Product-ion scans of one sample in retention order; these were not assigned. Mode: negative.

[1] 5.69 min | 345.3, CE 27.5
313.3 100
314.3 21
331.3 4

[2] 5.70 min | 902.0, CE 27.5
436.5 7
476.1 8
742.3 10
769.7 89
770.7 27
810.5 6
826.0 9
856.3 7
870.2 6
873.1 6
873.7 6
886.6 72
887.6 100
888.9 13

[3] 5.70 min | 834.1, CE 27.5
671.4 26
672.5 4
697.6 73
698.5 16
699.6 6
700.7 15
701.7 6
741.5 11
742.7 14
743.8 8
756.4 100
757.5 15
770.5 7

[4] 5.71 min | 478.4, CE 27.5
281.2 100
282.3 5

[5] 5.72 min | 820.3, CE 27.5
671.4 41
672.5 15
697.5 100
698.5 59
699.5 7
741.5 8
742.5 7
756.5 95
757.5 47

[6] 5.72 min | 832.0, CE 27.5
241.1 3
255.2 7
391.3 9
553.3 18
554.4 6
699.6 100
700.7 74
741.6 88
742.8 68

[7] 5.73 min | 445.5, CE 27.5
191.0 9
295.2 4
313.2 100
314.2 22
331.2 4
415.4 32
416.4 11
427.5 13
428.4 3

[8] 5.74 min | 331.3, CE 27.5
313.2 100
314.3 25
331.2 4

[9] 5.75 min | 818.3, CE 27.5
671.5 40
697.4 100
698.5 18
741.4 12
756.4 98

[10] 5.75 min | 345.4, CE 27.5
313.3 100
314.3 16
331.3 3

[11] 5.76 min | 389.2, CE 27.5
271.3 3
297.2 100
315.2 83

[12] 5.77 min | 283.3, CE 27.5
83.0 12
109.1 7
135.0 18
159.1 11
163.2 6
173.1 7
174.0 72
187.2 21
189.2 11
199.1 32
263.2 11
264.3 6
265.2 100
266.3 15

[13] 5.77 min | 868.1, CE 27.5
415.2 35
564.6 40
587.5 49
698.1 59
704.6 54
718.3 35
747.6 50
790.8 100
792.3 97
806.5 33
816.4 38
823.5 41
834.3 31
835.5 36

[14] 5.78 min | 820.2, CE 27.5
671.5 39
672.4 15
697.5 100
698.5 54
699.5 9
741.4 12
742.5 6
756.5 99
757.6 43

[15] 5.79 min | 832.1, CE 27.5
391.1 5
553.3 8
699.5 100
700.6 57
741.6 94
742.6 49

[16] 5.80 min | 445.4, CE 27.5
191.1 9
295.4 5
313.3 100
314.3 21
415.4 36
416.4 10
427.4 14
428.4 5

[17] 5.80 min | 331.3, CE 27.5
313.4 100
314.3 15
331.3 3

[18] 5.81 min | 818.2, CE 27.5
671.5 39
697.5 96
698.6 19
741.4 12
756.4 100

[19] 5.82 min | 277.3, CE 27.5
179.1 5
205.1 5
233.2 100
234.2 4
257.3 4
259.1 30
260.3 3
275.2 3

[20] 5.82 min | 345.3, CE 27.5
313.3 100
314.3 15
331.3 3

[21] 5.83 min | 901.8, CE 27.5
738.6 28
739.7 14
754.9 13
769.7 100
770.6 35
814.0 29
814.8 24
821.4 15
832.1 33
833.1 12
881.5 31
882.3 17
886.7 56
887.8 83

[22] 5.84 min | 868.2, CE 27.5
721.5 29
747.5 38
748.5 11
790.9 4
791.6 7
806.4 100

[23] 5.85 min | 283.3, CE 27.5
109.1 5
135.0 7
161.1 4
174.1 12
187.1 5
199.0 4
214.0 5
237.1 4
239.3 12
240.1 4
264.2 4
265.2 65
266.3 16
283.1 100

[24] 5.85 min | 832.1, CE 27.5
255.2 4
391.3 5
553.3 11
699.6 100
700.6 43
741.7 81
742.7 38

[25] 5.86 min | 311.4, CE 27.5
183.0 18
197.0 3
239.3 3
267.4 4
293.3 100
294.2 21
296.2 3
311.4 27

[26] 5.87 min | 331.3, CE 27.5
313.3 100
314.3 22
331.3 4

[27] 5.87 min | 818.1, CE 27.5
671.4 35
697.5 90
698.5 18
741.4 11
756.4 100

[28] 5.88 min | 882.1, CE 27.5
281.2 34
297.3 29
417.0 51
437.4 33
576.9 35
579.2 99
580.4 47
597.3 32
599.2 30
600.3 22
702.5 73
716.7 24
818.5 100
856.3 53

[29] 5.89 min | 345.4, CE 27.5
313.3 100
314.2 23
331.3 5

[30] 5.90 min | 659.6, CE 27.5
281.3 28
303.4 12
311.3 17
312.2 12
365.2 100
366.3 17
598.6 47
614.9 10
616.6 28
617.4 10
627.6 74
628.7 49
641.5 68
642.6 21

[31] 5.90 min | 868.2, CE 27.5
721.5 27
747.5 38
748.5 7
791.4 5
806.4 100

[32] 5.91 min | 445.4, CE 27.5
191.1 9
295.2 5
313.3 100
314.2 18
331.3 3
415.3 31
416.4 10
427.4 12
428.4 4

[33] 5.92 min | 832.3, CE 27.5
699.6 100
700.6 44
741.7 94
742.7 41

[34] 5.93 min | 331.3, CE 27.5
313.3 100
314.2 18
331.2 4

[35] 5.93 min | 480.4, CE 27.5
408.6 16
409.4 100
423.5 10
424.4 66
425.3 11
437.3 4

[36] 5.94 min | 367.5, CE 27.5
265.3 5
274.3 5
284.7 6
292.2 7
310.2 14
311.2 6
323.1 10
335.2 8
348.4 8
349.4 100
350.6 48
351.4 8
352.3 11
353.4 11

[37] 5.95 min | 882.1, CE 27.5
599.2 13
675.8 11
733.4 14
759.6 11
791.8 20
792.5 10
798.7 16
801.1 17
806.5 14
807.2 13
807.8 19
818.5 100
819.5 21
856.1 28

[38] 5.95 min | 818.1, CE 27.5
669.6 29
671.4 33
687.6 36
695.3 35
697.5 100
727.4 30
728.7 27
741.0 24
742.4 40
743.5 25
754.7 53
755.6 20
756.5 61
789.8 27

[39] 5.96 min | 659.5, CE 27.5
281.2 19
311.4 10
364.3 4
365.2 100
366.4 17
420.8 6
598.6 38
599.6 10
616.5 36
617.6 10
627.7 65
628.6 11
641.7 27
642.7 9

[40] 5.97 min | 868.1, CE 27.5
721.4 24
747.4 34
748.4 11
791.5 6
806.5 100

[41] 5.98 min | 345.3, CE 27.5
313.4 100
314.4 14
331.3 4

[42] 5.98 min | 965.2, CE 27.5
534.4 17
743.2 10
877.2 13
893.3 12
911.3 22
912.4 10
924.8 15
925.7 24
934.1 14
934.9 12
947.2 22
948.0 16
956.2 100
957.2 19

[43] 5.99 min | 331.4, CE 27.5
313.3 100
314.2 17

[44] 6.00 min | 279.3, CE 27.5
259.3 5
261.2 100
262.2 17
279.2 4

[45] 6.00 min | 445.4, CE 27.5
191.1 10
295.3 5
313.3 100
314.3 21
331.2 4
415.4 34
416.4 11
427.4 13
428.4 5

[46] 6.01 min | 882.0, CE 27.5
575.4 7
576.2 4
580.4 5
581.3 10
603.3 7
702.4 8
733.5 30
759.5 21
760.6 7
802.5 7
818.5 100
819.6 10
849.0 5
864.3 4

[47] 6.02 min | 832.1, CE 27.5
552.3 6
553.3 3
699.7 100
700.7 48
741.6 97
742.7 44

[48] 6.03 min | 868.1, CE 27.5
721.5 26
747.5 30
748.4 8
791.2 5
806.4 100

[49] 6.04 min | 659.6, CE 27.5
281.3 39
303.3 10
311.4 7
365.2 100
366.2 12
392.8 8
598.6 31
599.6 8
616.5 16
627.6 82
628.7 38
640.7 9
641.5 38
642.6 21

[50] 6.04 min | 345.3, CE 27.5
313.3 100
314.2 14
331.2 3

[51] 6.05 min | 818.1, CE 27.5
669.4 44
687.5 36
695.4 58
696.4 75
697.3 85
727.7 34
742.5 38
754.3 100
755.4 56
756.5 50
768.0 27
768.6 56
789.4 29
800.9 22

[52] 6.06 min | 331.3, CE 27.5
313.2 100
314.3 17
331.2 3

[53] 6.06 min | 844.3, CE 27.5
697.5 8
722.9 4
723.6 23
724.4 4
767.6 4
780.9 4
782.6 22
792.4 100
793.5 55
794.8 6

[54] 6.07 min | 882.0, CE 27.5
575.5 14
576.4 15
577.3 16
578.3 14
585.6 10
599.3 14
600.6 14
618.2 14
733.4 36
759.5 43
760.5 13
818.4 100
819.3 21
834.6 10

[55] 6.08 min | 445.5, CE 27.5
191.0 11
295.2 4
313.2 100
314.3 25
331.3 4
415.4 36
416.4 13
427.3 13
428.4 5

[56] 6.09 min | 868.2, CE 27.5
721.5 27
747.5 36
748.4 8
791.4 5
806.4 100

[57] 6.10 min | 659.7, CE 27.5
279.2 12
281.2 92
282.3 7
303.3 26
364.7 10
365.4 25
392.6 7
598.4 14
616.4 8
627.5 100
628.7 51
640.5 18
641.6 46
642.6 22

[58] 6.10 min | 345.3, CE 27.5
313.4 100
314.3 14
331.3 3

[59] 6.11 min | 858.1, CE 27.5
277.1 16
279.3 17
297.4 16
303.4 30
391.2 73
551.5 19
553.3 100
554.3 30
571.3 35
576.8 15
579.3 30
643.1 19
779.9 15
813.6 21

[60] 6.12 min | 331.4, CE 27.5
313.3 100
314.2 24
331.2 5

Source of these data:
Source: Rattus norvegicus
Instrument: Thermo Q Exactive Orbitrap
Sample: material: brain tissue; method: negative mode, reversed phase C18-PFP; chromatography: Reversed phase; ACE Excel 2 C18-PFP (100 x 2.1mm, 2um)
Study: Cocaine administration and withdrawal
Repository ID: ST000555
